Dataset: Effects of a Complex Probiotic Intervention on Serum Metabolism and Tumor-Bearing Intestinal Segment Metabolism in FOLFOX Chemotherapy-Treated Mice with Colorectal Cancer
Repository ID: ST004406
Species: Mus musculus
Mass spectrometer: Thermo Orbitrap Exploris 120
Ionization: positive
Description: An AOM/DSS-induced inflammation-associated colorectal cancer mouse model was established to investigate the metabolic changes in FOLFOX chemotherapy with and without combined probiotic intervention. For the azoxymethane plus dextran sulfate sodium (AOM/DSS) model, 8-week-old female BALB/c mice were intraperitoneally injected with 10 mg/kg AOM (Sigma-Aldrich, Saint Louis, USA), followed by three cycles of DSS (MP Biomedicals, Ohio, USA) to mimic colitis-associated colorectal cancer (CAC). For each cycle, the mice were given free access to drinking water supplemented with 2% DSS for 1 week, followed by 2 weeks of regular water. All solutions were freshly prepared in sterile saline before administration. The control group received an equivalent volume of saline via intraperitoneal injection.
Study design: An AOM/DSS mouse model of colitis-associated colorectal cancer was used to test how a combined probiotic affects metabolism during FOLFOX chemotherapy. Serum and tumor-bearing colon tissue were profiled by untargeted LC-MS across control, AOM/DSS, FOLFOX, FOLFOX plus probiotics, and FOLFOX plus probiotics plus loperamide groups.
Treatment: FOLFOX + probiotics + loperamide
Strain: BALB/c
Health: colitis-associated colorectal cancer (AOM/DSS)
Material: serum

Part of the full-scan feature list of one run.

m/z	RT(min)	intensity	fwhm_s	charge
354.200	2.12	2.5e5	3	-
528.309	2.12	2.3e5	3	-
279.134	2.14	3.5e6	3	-
524.277	2.14	1.7e6	3	1
542.288	2.14	5.5e5	3	-
536.371	2.14	5.1e5	3	-
554.382	2.14	3.2e5	3	-
180.066	2.14	1.4e5	4	-
276.090	2.14	1.1e5	7	-
205.097	2.14	1.0e5	3	-
186.066	2.14	8.5e4	12	-
512.371	2.15	2.0e6	3	1
510.319	2.15	5.8e5	3	1
324.192	2.15	5.7e5	3	-
258.108	2.15	4.9e5	3	-
126.066	2.15	4.1e5	5	-
273.181	2.15	2.9e5	4	-
716.435	2.15	2.8e5	10	2
122.071	2.15	2.7e5	21	-
130.065	2.15	2.1e5	16	-
534.352	2.15	1.9e5	3	-
296.064	2.15	1.5e5	3	-
206.117	2.15	1.4e5	4	-
297.167	2.15	1.3e5	3	-
290.269	2.15	9.8e4	29	-
150.055	2.15	8.9e4	25	-
88.051	2.15	7.5e4	16	-
578.321	2.16	1.3e6	3	-
550.313	2.16	7.3e5	3	1
186.112	2.16	4.0e5	5	-
382.259	2.16	4.0e5	4	1
158.129	2.16	2.7e5	32	-
738.448	2.16	2.5e5	12	2
84.044	2.16	2.2e5	31	-
135.092	2.16	1.9e5	12	-
375.098	2.16	9.9e4	8	-
313.141	2.16	9.9e4	3	-
145.076	2.16	9.5e4	30	-
230.248	2.16	9.5e4	15	-
496.302	2.16	9.4e4	9	-
267.133	2.16	8.8e4	4	-
758.222	2.16	7.1e4	13	-
500.277	2.17	2.7e6	3	1
413.349	2.17	1.9e6	3	1
574.291	2.17	4.3e5	3	-
518.288	2.17	2.4e5	3	-
602.345	2.17	2.1e5	7	-
344.243	2.17	2.1e5	3	-
216.113	2.17	2.1e5	4	-
532.337	2.17	2.0e5	4	-
199.086	2.17	1.6e5	3	-
118.068	2.17	7.0e4	29	-
556.442	2.17	6.6e4	12	-
160.133	2.18	3.0e6	4	1
600.330	2.18	8.7e5	5	1
508.340	2.18	7.5e5	3	1
526.350	2.18	6.3e5	3	-
273.048	2.18	4.8e5	4	-
257.074	2.18	2.3e5	4	-
274.201	2.18	2.0e5	4	-
188.082	2.18	1.2e5	33	-
283.175	2.18	7.0e4	38	-
358.259	2.19	2.5e6	3	1
333.171	2.19	4.0e5	3	-
316.144	2.19	3.3e5	3	-
181.108	2.19	2.0e5	22	-
168.065	2.19	1.2e5	17	-
480.332	2.19	9.6e4	4	-
202.180	2.19	7.2e4	27	-
204.077	2.19	6.6e4	25	-
534.318	2.20	1.4e6	3	1
373.274	2.20	9.2e5	4	1
355.263	2.20	9.1e5	4	1
550.290	2.20	6.1e5	3	1
99.092	2.20	2.6e5	12	-
760.462	2.20	1.8e5	11	2
782.475	2.20	1.5e5	10	2
447.251	2.20	1.5e5	3	-
391.284	2.20	1.4e5	9	-
467.348	2.20	1.2e5	3	-
372.274	2.20	1.2e5	6	-
259.115	2.20	1.1e5	3	-
139.048	2.20	1.1e5	17	-
146.092	2.20	8.0e4	17	-
282.221	2.20	6.9e4	36	-
590.308	2.20	6.6e4	3	-
498.319	2.21	2.0e6	3	1
538.350	2.21	1.9e6	3	1
476.277	2.21	2.1e5	3	-
113.046	2.21	8.3e4	9	-
576.330	2.23	1.6e6	4	1
150.064	2.23	5.5e5	27	-
376.142	2.23	3.5e5	5	1
97.076	2.23	3.4e5	33	-
598.314	2.23	8.9e4	3	-
125.071	2.24	6.7e5	29	-
185.071	2.24	6.4e5	5	-
202.097	2.24	5.7e5	5	1
87.055	2.24	2.4e5	31	-
180.102	2.24	2.4e5	7	-
356.243	2.24	1.7e5	3	-
166.038	2.24	1.6e5	24	-
134.118	2.24	9.7e4	5	-
624.314	2.24	7.9e4	3	-
101.107	2.24	7.0e4	12	-
554.418	2.25	6.4e5	3	-
70.029	2.25	4.8e5	27	-
146.027	2.25	4.5e5	4	-
205.097	2.25	4.4e5	3	-
578.345	2.25	4.2e5	3	1
255.080	2.25	3.8e5	3	-
340.136	2.25	2.0e5	3	-
102.066	2.25	1.4e5	16	-
804.487	2.25	1.2e5	9	-
138.077	2.25	9.7e4	29	-
238.053	2.25	8.9e4	3	-
342.239	2.25	7.6e4	3	-
237.149	2.25	7.4e4	3	-
88.112	2.25	6.9e4	14	-
330.227	2.26	6.7e5	3	-
385.342	2.26	3.3e5	3	-
542.337	2.26	1.2e5	4	3
527.661	2.26	9.9e4	6	3
169.134	2.26	8.1e4	9	-
129.085	2.26	7.3e4	19	-
108.056	2.27	3.6e6	21	1
282.049	2.27	3.1e6	4	1
266.075	2.27	2.9e6	4	1
552.330	2.27	1.5e6	4	1
509.160	2.27	1.0e6	3	1
131.081	2.27	9.0e5	28	-
130.097	2.27	8.2e5	13	-
807.573	2.27	4.6e5	3	-
538.387	2.27	3.2e5	3	-
525.134	2.27	2.5e5	3	-
557.011	2.27	1.6e5	5	3
571.687	2.27	1.5e5	5	3
361.117	2.27	1.1e5	4	-
170.129	2.27	1.1e5	6	-
213.123	2.27	1.1e5	5	-
114.128	2.27	1.0e5	5	-
367.026	2.27	1.0e5	3	-
272.185	2.27	1.0e5	6	-
195.113	2.27	9.4e4	11	-
125.107	2.27	8.0e4	27	-
574.314	2.27	7.7e4	6	-
194.037	2.28	1.2e6	3	-
97.040	2.28	5.7e5	27	-
211.063	2.28	5.1e5	3	-
196.034	2.28	4.3e5	3	-
510.319	2.28	2.7e5	4	1
140.118	2.28	2.1e5	31	-
172.096	2.28	1.8e5	6	-
206.117	2.28	1.4e5	4	-
357.152	2.28	1.4e5	4	-
508.303	2.28	1.2e5	3	-
616.324	2.28	8.5e4	3	-
562.326	2.28	7.5e4	6	-
804.989	2.28	7.4e4	9	-
267.059	2.28	7.3e4	4	-
181.097	2.28	7.2e4	16	-
371.167	2.28	7.1e4	3	-
170.096	2.28	6.6e4	39	-
402.285	2.29	1.5e6	3	1
400.269	2.29	8.0e5	3	1
474.225	2.29	7.8e5	3	1
144.066	2.29	5.1e5	19	-
120.056	2.29	3.1e5	29	-
150.077	2.29	1.8e5	4	-
592.325	2.29	1.2e5	8	-
586.362	2.29	7.3e4	9	3
175.063	2.31	4.6e5	4	-
450.198	2.31	2.9e5	3	-
412.306	2.31	1.6e5	4	-
158.118	2.31	1.2e5	7	-
826.501	2.31	7.6e4	8	2
111.060	2.31	6.6e4	13	-
498.356	2.32	1.3e6	3	-
294.170	2.32	6.8e5	4	-
348.155	2.32	1.3e5	4	-
359.229	2.33	5.1e5	3	-
258.170	2.33	3.5e5	7	-
398.254	2.33	2.6e5	4	-
236.165	2.33	2.2e5	5	-
285.131	2.33	1.9e5	4	-
295.108	2.33	8.5e4	5	-
315.228	2.33	6.9e4	4	-
258.109	2.34	3.4e5	4	-
845.674	2.34	2.5e5	3	-
554.346	2.34	1.7e5	4	-
608.320	2.34	1.3e5	4	-
271.165	2.34	9.4e4	4	-
356.139	2.34	8.7e4	4	-
129.102	2.36	5.4e5	3	-
87.092	2.36	2.9e5	10	-
151.087	2.36	2.4e5	14	-
108.048	2.36	1.7e5	4	-
119.064	2.36	1.3e5	11	-
111.050	2.36	7.2e4	23	-
216.077	2.36	6.8e4	19	-
176.082	2.37	2.8e5	6	-
292.949	2.37	1.1e5	4	-
276.975	2.37	1.0e5	3	-
250.038	2.37	9.5e4	4	-
88.087	2.37	9.2e4	4	-
197.128	2.37	8.2e4	15	-
428.301	2.37	8.1e4	3	-
284.149	2.37	8.0e4	3	-
130.098	2.38	1.0e6	3	-
448.210	2.38	5.5e5	3	-
316.212	2.38	2.7e5	6	-
112.087	2.38	2.3e5	14	-
817.643	2.38	2.0e5	3	-
174.112	2.38	1.5e5	4	-
292.158	2.38	9.6e4	3	-
156.102	2.38	8.8e4	5	-
196.095	2.38	8.7e4	4	-
139.098	2.38	7.8e4	4	-
365.134	2.38	7.5e4	3	-
260.053	2.39	3.2e5	9	-
99.092	2.39	3.1e5	7	-
153.063	2.39	2.4e5	25	-
263.139	2.39	2.3e5	3	-
248.103	2.39	1.9e5	9	-
664.346	2.39	1.2e5	6	-
168.074	2.39	7.9e4	22	-
186.075	2.39	7.3e4	17	-
244.079	2.40	5.6e5	8	1
332.243	2.40	4.3e5	3	-
182.027	2.40	2.6e5	3	-
222.097	2.40	7.1e4	6	-
270.113	2.40	6.8e4	3	-
366.227	2.42	1.9e5	3	-
204.087	2.42	1.7e5	9	-
789.613	2.42	1.6e5	3	-
156.068	2.42	1.3e5	4	-
154.061	2.42	1.3e5	3	-
176.147	2.42	1.1e5	3	-
175.087	2.43	2.9e6	5	1
192.113	2.43	2.6e6	5	1
172.063	2.43	1.4e6	5	-
330.227	2.43	6.0e5	3	-
191.095	2.43	4.5e5	5	-
155.060	2.43	3.4e5	4	-
144.113	2.43	2.0e5	14	-
174.068	2.43	1.8e5	5	-
161.071	2.43	1.6e5	8	-
388.215	2.43	1.5e5	4	-
245.099	2.43	1.4e5	3	-
126.055	2.43	1.3e5	31	-
179.118	2.43	1.2e5	29	-
187.097	2.43	9.5e4	4	-
268.152	2.43	8.9e4	4	-
111.051	2.43	8.4e4	16	-
85.029	2.43	8.2e4	4	-
162.112	2.43	7.4e4	5	-
374.254	2.44	1.9e6	4	1
83.060	2.44	7.7e5	33	-
112.059	2.44	5.3e5	17	1
345.135	2.44	3.1e5	5	1
326.146	2.44	2.1e5	4	-
100.112	2.44	2.0e5	7	-
146.060	2.44	1.6e5	6	-
364.129	2.44	1.6e5	4	-
527.049	2.44	1.4e5	4	-
184.108	2.44	1.3e5	29	-
356.243	2.44	1.3e5	3	-
224.113	2.44	1.3e5	4	-
82.053	2.44	9.6e4	27	-
174.079	2.44	9.4e4	27	-
171.055	2.44	9.0e4	6	-
279.038	2.44	7.6e4	6	-
108.056	2.45	2.3e6	10	-
319.165	2.45	2.1e6	3	-
146.118	2.45	1.1e6	4	-
184.073	2.45	5.9e5	11	-
259.069	2.45	2.9e5	11	1
662.330	2.45	2.7e5	2	-
238.093	2.45	1.9e5	4	-
263.175	2.45	1.8e5	9	-
288.253	2.45	1.6e5	4	-
160.097	2.45	1.6e5	4	-
158.154	2.45	1.6e5	23	-
495.296	2.45	8.9e4	4	-
94.065	2.45	8.9e4	5	-
362.161	2.45	8.3e4	8	-
638.330	2.46	3.6e6	3	1
347.150	2.46	2.0e6	3	1
643.286	2.46	1.9e6	3	1
659.258	2.46	1.1e6	3	-
110.071	2.46	6.3e5	30	1
263.103	2.46	4.3e5	3	1
681.242	2.46	4.2e5	2	-
645.302	2.46	4.1e5	3	-
285.085	2.46	2.8e5	3	-
185.092	2.46	2.3e5	4	-
104.992	2.46	1.2e5	17	-
199.108	2.46	1.2e5	9	-
232.118	2.46	1.1e5	17	-
386.200	2.46	9.9e4	4	-
200.139	2.46	9.4e4	5	-
477.275	2.46	9.4e4	3	-
276.050	2.46	9.4e4	4	-
133.043	2.46	7.3e4	7	-
189.066	2.46	7.2e4	25	-
301.212	2.47	1.5e6	4	-
266.139	2.47	1.0e6	3	-
341.305	2.47	4.9e5	2	-
166.086	2.47	4.7e5	4	-
363.290	2.47	4.4e5	5	1
90.091	2.47	4.1e5	10	-
204.123	2.47	4.1e5	4	-
461.108	2.47	2.5e5	3	-
118.123	2.47	2.2e5	4	-
412.209	2.47	2.0e5	4	-
170.129	2.47	1.4e5	7	-
155.129	2.47	8.5e4	28	-
162.055	2.47	6.6e4	10	-
339.289	2.49	9.3e5	3	-
372.238	2.49	4.6e5	4	1
114.091	2.49	2.6e5	33	-
152.079	2.49	2.4e5	11	-
144.102	2.49	1.6e5	7	-
187.048	2.49	1.6e5	14	-
164.074	2.49	1.1e5	3	-
326.217	2.49	9.9e4	3	-
203.022	2.49	7.8e4	23	-
337.274	2.50	3.3e6	3	-
597.304	2.50	2.6e6	3	-
579.293	2.50	1.2e6	2	1
619.286	2.50	6.3e5	3	-
431.097	2.50	5.5e5	3	-
120.102	2.50	1.0e5	6	-
146.081	2.50	8.1e4	21	-
225.207	2.50	6.8e4	27	-
144.982	2.51	2.3e5	22	-
570.283	2.51	2.0e5	7	-
342.212	2.51	1.7e5	3	-
146.980	2.51	1.2e5	15	-
132.102	2.52	2.6e6	3	1
546.283	2.52	4.3e5	9	1
343.155	2.52	3.4e5	3	-
629.308	2.52	3.2e5	3	-
245.150	2.52	1.3e5	3	-
166.061	2.52	1.3e5	6	-
300.181	2.52	1.0e5	3	-
198.124	2.52	8.2e4	27	-
183.124	2.52	7.4e4	14	-
227.086	2.54	2.8e6	3	1
243.060	2.54	2.3e6	3	1
627.293	2.54	1.4e6	3	-
645.302	2.54	8.4e5	3	-
662.330	2.54	6.5e5	3	-
386.239	2.54	2.5e5	4	-
282.191	2.54	2.0e5	5	-
84.081	2.54	1.6e5	23	-
142.086	2.54	1.6e5	10	-
280.164	2.54	1.4e5	5	-
212.103	2.54	1.1e5	8	-
526.314	2.54	9.9e4	9	-
580.356	2.54	8.4e4	4	-
169.097	2.54	8.3e4	25	-
211.119	2.54	7.6e4	7	-
643.286	2.55	3.6e6	3	1
361.274	2.55	2.4e6	3	1
659.258	2.55	2.3e6	3	1
70.065	2.55	2.0e6	29	1
220.108	2.55	1.5e6	3	1
113.071	2.55	1.4e6	29	1
244.154	2.55	1.2e6	3	1
191.085	2.55	1.0e6	3	1
89.035	2.55	1.0e6	6	-
563.336	2.55	8.6e5	3	-
585.283	2.55	7.3e5	3	-
302.196	2.55	6.3e5	3	1
129.066	2.55	5.4e5	31	-
681.241	2.55	5.1e5	3	-
203.082	2.55	4.6e5	4	-
665.268	2.55	4.4e5	3	-
122.081	2.55	4.4e5	9	-
205.061	2.55	4.2e5	4	-
165.066	2.55	4.2e5	28	-
341.305	2.55	4.0e5	4	-
163.050	2.55	3.9e5	25	-
107.049	2.55	3.6e5	33	-
256.097	2.55	3.4e5	3	1
98.071	2.55	3.3e5	10	-
430.265	2.55	3.0e5	3	-
152.071	2.55	2.3e5	23	-
317.063	2.55	2.3e5	3	-
335.074	2.55	2.3e5	3	-
200.997	2.55	1.9e5	14	-
275.201	2.55	1.9e5	3	-
237.098	2.55	1.9e5	3	-
218.092	2.55	1.8e5	32	-
351.214	2.55	1.8e5	3	-
193.097	2.55	1.7e5	7	-
136.062	2.55	1.7e5	31	-
74.060	2.55	1.7e5	31	-
268.129	2.55	1.6e5	4	-
